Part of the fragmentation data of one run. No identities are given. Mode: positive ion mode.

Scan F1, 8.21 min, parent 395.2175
367.1977:32 351.1835:27 350.1970:19 349.2406:26 349.1940:89 333.1730:34 332.1854:19 331.1776:100 327.2287:22 313.1674:22 203.0244:22 191.0237:23 191.0038:23 189.0057:77 187.0291:27 177.0081:41 174.9925:69 173.0108:55 158.9951:30 145.0176:19 116.9861:21 116.9736:33

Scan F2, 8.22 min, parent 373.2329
373.2341:26 333.2653:3 332.2556:12 328.2304:24 327.2269:100 327.1906:4 327.1712:4 90.9772:63

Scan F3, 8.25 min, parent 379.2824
379.2810:100 343.2246:5 339.1953:8 339.1585:6 337.0259:5 336.0989:5 333.2821:28 184.8907:6 151.0976:13 109.1025:6 89.0610:8 85.1026:4 83.0869:6 81.0711:5 80.9493:5

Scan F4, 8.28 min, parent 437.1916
437.1928:100 375.9801:2 369.2005:2 367.2054:3 351.1916:8 349.1941:7 333.1787:8 332.1841:3 331.1844:9 325.2147:3 313.1729:2 301.2170:8 191.0024:2 189.0083:6 177.0075:3 176.9872:3 175.0078:3 174.9922:6 159.9706:5 140.0689:6 118.9685:2 90.9777:6

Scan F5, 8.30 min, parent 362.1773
340.1638:38 339.1617:100 339.1243:6 323.1725:8 321.2466:9 321.1567:8 317.2865:3 317.2488:5 283.2671:3 253.0924:3 239.0768:2 158.9648:4 155.0717:3 151.0979:3 149.0253:11 123.1183:2 109.1022:3 107.0587:6 95.0870:3 90.9780:10 89.0610:2

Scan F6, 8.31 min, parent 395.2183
367.1984:30 351.1847:31 350.1974:23 349.2404:27 349.1947:92 333.1797:33 332.1798:28 331.1774:100 313.1665:23 203.0243:28 191.0239:25 191.0040:24 189.0055:86 187.0289:20 185.0110:19 177.0080:48 174.9903:77 173.0107:47 158.9951:32 145.0176:20 131.0020:19 116.9721:37

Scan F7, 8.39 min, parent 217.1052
217.1091:100 201.1160:2 199.0997:8 176.0954:6 175.1001:8 174.0866:7 173.0809:52 156.0739:10 155.0702:85 153.9382:4 136.0877:2 135.0681:3 134.0722:4 129.0546:14 127.0772:6 122.0726:2 112.0486:3 111.0457:39 110.0725:2 101.0612:9 89.0612:6 83.0505:13

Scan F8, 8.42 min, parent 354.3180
332.3037:18 331.9152:17 331.3026:53 326.9105:17 313.2975:33 309.8996:29 308.8996:93 218.8721:14 135.0852:13 131.0904:55 121.0697:11 117.0732:51 109.1026:11 107.0528:15 97.1026:16 95.0174:100 93.0371:58 85.1026:11 83.0870:11 79.0216:43 77.0060:18 75.0268:18

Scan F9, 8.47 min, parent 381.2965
381.2962:100 341.2106:6 336.9003:14 335.9128:4 308.9033:14 214.2560:4 184.8905:8 152.0978:4

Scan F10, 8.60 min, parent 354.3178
332.3056:19 331.9216:14 331.3023:60 326.9160:13 314.3002:10 313.2918:39 309.9012:27 308.8999:94 218.8712:11 147.0851:11 135.0853:13 131.0887:69 117.0733:68 97.1025:12 95.0163:100 93.0371:74 85.0765:17 83.0869:10 81.0016:9 79.0216:52 77.0060:17 75.0266:17

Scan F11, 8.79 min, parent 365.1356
365.1355:100 325.2210:21 321.1568:4 258.9598:3 184.8895:25 149.0249:4 125.0792:4 109.1020:4 97.1024:5 95.0866:8 83.0868:4 81.0711:6

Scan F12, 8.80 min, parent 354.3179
354.3224:11 332.3056:19 331.9221:12 331.3022:57 326.9164:12 314.2998:14 313.2920:40 309.8997:17 308.8997:70 147.0852:11 135.0853:16 131.0905:57 117.0732:63 111.1185:10 107.0527:17 97.1017:15 95.0163:100 93.0371:69 83.0869:12 79.0216:46 77.0060:15 75.0266:22

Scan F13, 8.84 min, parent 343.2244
343.2234:100 311.6679:2 302.1497:3 301.1447:4 299.2006:7 240.2331:2 163.0775:15 155.0718:5 147.8616:2 109.1026:2 105.0350:14 101.0246:4 97.1027:4 95.0867:5 90.9780:3 89.0612:3 85.0771:2 83.0867:3 81.0709:3 80.9492:10

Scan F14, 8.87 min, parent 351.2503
306.9100:52 306.2529:26 305.2505:100 304.2668:28 287.2397:25 284.8163:23 283.2084:15 230.1436:62 230.1217:16 183.0494:14 137.1339:26 124.0887:17 123.1180:16 109.1025:28 95.0870:56 85.0780:13 81.0711:23

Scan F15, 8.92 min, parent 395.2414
395.2404:100 379.1920:2 355.2301:2 355.1903:2 350.2378:11 349.2338:40 349.1957:4 329.2419:16 305.2477:2 303.2281:11 206.1211:6 189.0076:2 171.0345:1 168.1133:1 133.0878:2 126.1039:2 112.0885:6 111.0818:2 110.0716:12 90.9779:2 85.0773:3 83.0867:2

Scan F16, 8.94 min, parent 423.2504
395.2309:21 379.2147:21 377.2194:76 361.2033:31 360.2115:23 359.2086:97 341.1972:35 203.0215:29 195.0679:22 191.0238:24 191.0023:25 189.0057:100 187.0289:22 185.0106:25 181.0547:23 177.0054:50 174.9901:85 173.0106:56 158.9973:29 145.0158:24 116.9861:23 116.9721:34

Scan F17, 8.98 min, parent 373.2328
373.2359:20 328.2304:25 327.2267:100 327.1909:5 327.1711:4 90.9771:61

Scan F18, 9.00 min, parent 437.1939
437.1926:100 406.4295:2 380.0620:1 303.1252:2 277.0654:2 200.1173:1 184.8912:2 155.0721:2 149.0264:2 145.9590:1 132.8754:2 111.0927:2 90.9778:2 85.0771:3 80.1057:1

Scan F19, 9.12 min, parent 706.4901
665.4777:3 664.4702:11 663.4525:36 608.4059:14 607.3911:46 552.3405:14 551.3273:49 496.2687:27 495.2654:100 495.1985:6 482.3452:3 440.2159:12 439.2025:54 384.1502:5 383.1398:26 327.0827:4 133.0882:3 109.1022:2 100.9263:2

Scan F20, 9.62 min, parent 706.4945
664.4552:15 663.4525:33 609.4140:2 608.3937:22 607.3904:46 553.3453:2 552.3319:20 551.3279:48 497.2719:3 496.2688:31 495.2651:100 440.2058:13 439.2027:49 384.1435:6 383.1399:26 328.0851:2 327.0774:8

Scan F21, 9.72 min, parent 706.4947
664.4577:16 663.4516:38 609.4071:2 608.3953:22 607.3906:43 552.3325:16 551.3291:49 496.2692:30 495.2656:100 466.1459:2 446.7345:2 440.2061:14 439.2031:54 384.1503:4 383.1404:25 327.0837:8 89.0611:8 85.1025:2

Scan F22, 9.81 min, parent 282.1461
282.1463:100 255.1396:34 241.1202:77 214.1087:38 202.1093:49 200.0959:82 175.0977:52 173.0844:54 163.1002:34 159.0685:38 148.0887:33 136.0889:48 134.0729:36 122.0729:34 121.1028:38 110.0718:39 97.1026:58 95.0862:43 95.0618:34 83.0870:55 81.0705:41 81.0461:34

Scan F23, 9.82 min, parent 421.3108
421.3094:100 377.2268:4 376.2242:2 375.2189:9 366.2504:7 365.2469:16 359.2141:3 358.2185:4 357.2158:19 355.1999:4 337.1852:2 335.1713:3 309.1903:5 195.0705:1 189.0070:1 174.9923:2 173.0130:2 151.0992:4 148.0880:1 146.9836:1 112.0883:1 89.0612:5

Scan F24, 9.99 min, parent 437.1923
437.1927:100 433.1208:3 379.6960:2 335.9006:2 295.0159:3 207.9695:2 156.0765:3 155.0709:3 115.1470:2 112.0880:4 112.0809:2 110.0723:4 110.0611:2 109.1023:2 109.0778:3 100.8864:2 89.0608:5 85.0774:5

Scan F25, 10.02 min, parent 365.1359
365.1347:100 240.1282:6 184.8907:7 183.1877:6 176.0946:8 162.1045:5 161.0831:6 155.0722:7 151.0987:7 149.0839:8 148.0883:6 137.0835:6 124.0880:9 112.0886:21 111.0929:6 110.0727:19 97.0771:7 95.0866:5 85.0773:21 81.0462:4

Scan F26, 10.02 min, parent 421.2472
377.2274:24 376.2267:10 375.2176:53 365.2539:9 363.2020:8 359.2162:26 358.2188:33 357.2089:100 355.1995:25 339.2057:22 337.1885:21 335.1714:24 189.0068:8 178.1116:7 174.9924:7 151.0988:12 116.9729:8 112.0882:13 110.0723:8 89.0612:35 87.0929:8 85.0770:8

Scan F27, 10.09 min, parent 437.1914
437.1927:100 416.4265:2 397.2540:2 374.2990:3 296.9866:2 267.2653:2 155.0717:2 154.8096:2 139.1000:2 112.0882:4 110.0723:4 85.0771:3 83.0871:2

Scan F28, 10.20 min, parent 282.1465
282.1456:100 241.1194:74 240.1283:31 214.1120:36 202.1099:54 200.0959:68 175.1001:37 174.0801:34 173.0846:42 161.0819:44 149.0825:46 148.0886:34 136.0883:37 135.0682:33 134.0730:45 122.0728:39 110.0727:38 109.0777:32 97.1018:52 95.0870:41 83.0869:54 81.0461:38

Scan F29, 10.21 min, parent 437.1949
437.1918:100 307.9895:2 189.8649:3 170.8811:2 112.0882:3 110.0724:5 90.9777:2 87.0930:3 85.0774:3 81.0711:3

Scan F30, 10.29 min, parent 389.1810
389.1808:32 345.1613:4 261.1372:4 255.0623:4 217.1103:14 173.0808:25 167.0339:13 156.0757:6 155.0702:74 149.0233:100 129.0563:5 127.0769:4 113.0613:3 111.0456:11 87.0927:2 85.0775:5 83.0869:3 83.0497:8

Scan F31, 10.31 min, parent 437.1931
437.1925:100 182.8635:2 110.0723:4 97.0770:3 85.0771:3

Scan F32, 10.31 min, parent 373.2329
328.2360:25 328.1998:5 327.2269:100 242.9687:4 181.0970:4 161.0842:5 141.1366:3 136.0883:4 135.0995:3 112.0882:4 111.0802:4 110.0726:7 103.0763:12 90.9771:63 89.0613:5 85.0772:4

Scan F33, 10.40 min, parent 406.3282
406.3288:100 390.1898:11 389.1794:70 370.6799:7 361.3326:15 360.3233:87 334.1540:7 326.8051:6 326.7615:6 217.1094:8 173.0833:31 155.0703:64 151.0993:11 124.0887:7 112.0883:6 111.0932:7 111.0452:8 110.0723:9 97.0776:6 90.9779:6 85.0775:34

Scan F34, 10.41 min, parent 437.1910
437.1928:100 336.9483:2 141.9670:2 112.0881:3 97.0776:2 95.0870:3 85.0775:3

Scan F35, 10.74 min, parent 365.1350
365.1354:100 325.2152:6 274.2579:5 185.0844:5 184.8909:10 173.0833:5 163.0992:6 163.0000:9 151.0995:4 148.0882:6 136.0882:7 122.0728:4 117.8641:4 111.0931:5 111.0804:6 110.0727:17 95.0619:4 90.9781:7 85.0773:6 83.0616:5 81.0456:6

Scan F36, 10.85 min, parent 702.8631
430.9130:6 362.9260:18 339.2900:4 294.9382:8 227.9550:3 226.9512:100 158.9640:53 90.9771:41

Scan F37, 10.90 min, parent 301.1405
297.8917:54 287.9109:11 284.2991:7 269.8965:100 239.8905:47 238.8814:10 237.8957:7 229.9052:7 221.8784:11 211.8936:9 209.8786:25 184.8906:20 174.9577:8 162.9087:9 151.9427:32 133.9313:11 106.0874:9 102.0928:9 90.9775:9 88.0771:7 82.9461:26 80.9488:9

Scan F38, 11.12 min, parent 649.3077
649.3088:35 605.2920:4 526.0339:3 433.2119:3 389.1840:5 294.9413:3 252.8076:3 250.9411:5 232.9310:4 217.1069:31 201.9284:2 173.0809:27 156.0748:7 155.0702:100 127.0767:4 111.0443:20 94.0660:3 89.0245:3 83.0505:5

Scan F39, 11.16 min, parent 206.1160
188.1080:2 184.0042:13 165.9932:4 165.1157:3 162.0095:6 149.0615:4 148.0889:3 143.9967:39 133.9747:27 132.9763:4 131.9743:12 125.9864:11 122.0724:2 120.9810:10 116.9734:4 115.9642:58 114.9672:4 113.9639:19 102.9706:20 90.9489:2 84.9602:100

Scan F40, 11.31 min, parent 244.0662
244.0671:18 234.8848:7 225.8979:13 224.8980:100 222.9350:11 220.9086:9 220.8864:12 207.8875:6 206.8876:48 189.0508:9 180.0428:17 179.0025:13 178.8955:8 158.1195:11 155.0701:31 131.9749:7 114.0929:53 113.9652:10 111.0458:11 85.0662:10 84.9612:9 83.0504:8

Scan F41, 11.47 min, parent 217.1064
217.1060:100 212.9582:7 208.8864:5 199.0998:7 195.9461:7 194.9435:53 193.9496:3 174.0869:8 173.0808:62 156.0758:11 155.9765:9 155.0702:90 129.0563:23 127.0769:7 113.9652:6 112.0486:2 111.0456:46 101.0601:12 89.0612:7 85.0662:2 83.0865:3 83.0505:14

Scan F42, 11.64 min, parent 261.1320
261.1314:53 256.9427:5 256.8898:7 256.8552:4 255.9210:5 239.8888:6 238.9348:5 237.9094:44 234.8866:5 228.8929:4 226.8967:5 224.8996:6 203.8611:4 173.0810:35 155.0724:100 149.0242:7 111.0457:23 84.9610:26 84.9564:5

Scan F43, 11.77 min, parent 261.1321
261.1317:62 256.8858:6 256.8525:5 255.9224:18 251.8864:5 239.8867:6 237.9083:46 237.8867:7 217.1090:8 206.8912:5 192.1364:4 173.0810:34 155.0704:100 149.0249:8 129.0560:7 127.0762:5 116.0542:7 111.0450:11 89.0610:5 84.9612:29 83.0505:7

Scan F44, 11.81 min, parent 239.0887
237.1343:5 234.9045:32 220.8869:7 218.9323:32 217.9629:76 216.8942:30 215.9667:9 215.9216:7 211.9144:9 203.8860:5 200.9219:37 194.9435:100 194.9275:13 193.9491:8 178.9523:9 155.9766:27 133.0876:19 95.0869:13 89.0602:38 89.0477:5 84.9610:30 81.0712:6

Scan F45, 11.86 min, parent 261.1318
256.9432:6 256.8860:10 255.9218:5 239.8873:5 237.9080:40 224.9001:5 217.1094:7 205.1257:5 173.0809:49 156.0748:8 155.0702:100 129.0565:10 127.0766:7 111.0456:23 89.0611:5 84.9611:39 83.0503:11

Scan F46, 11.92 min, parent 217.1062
217.1058:100 212.9569:8 199.0994:6 195.9465:9 194.9435:79 193.9507:5 190.9548:3 176.9352:2 174.0865:4 173.0808:53 156.0735:8 155.9767:4 155.0703:77 129.0548:19 127.0769:6 112.0487:2 111.0443:35 101.0613:10 89.0612:6 87.0451:2 85.0660:2 83.0505:12

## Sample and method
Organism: Homo sapiens
Mass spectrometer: Q Exactive
Study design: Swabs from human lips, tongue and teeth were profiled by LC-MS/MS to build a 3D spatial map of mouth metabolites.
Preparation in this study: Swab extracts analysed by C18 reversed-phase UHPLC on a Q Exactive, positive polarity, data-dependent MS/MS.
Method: C18 RP-UHPLC, Q Exactive, positive mode
Material: mouth swab
Dataset: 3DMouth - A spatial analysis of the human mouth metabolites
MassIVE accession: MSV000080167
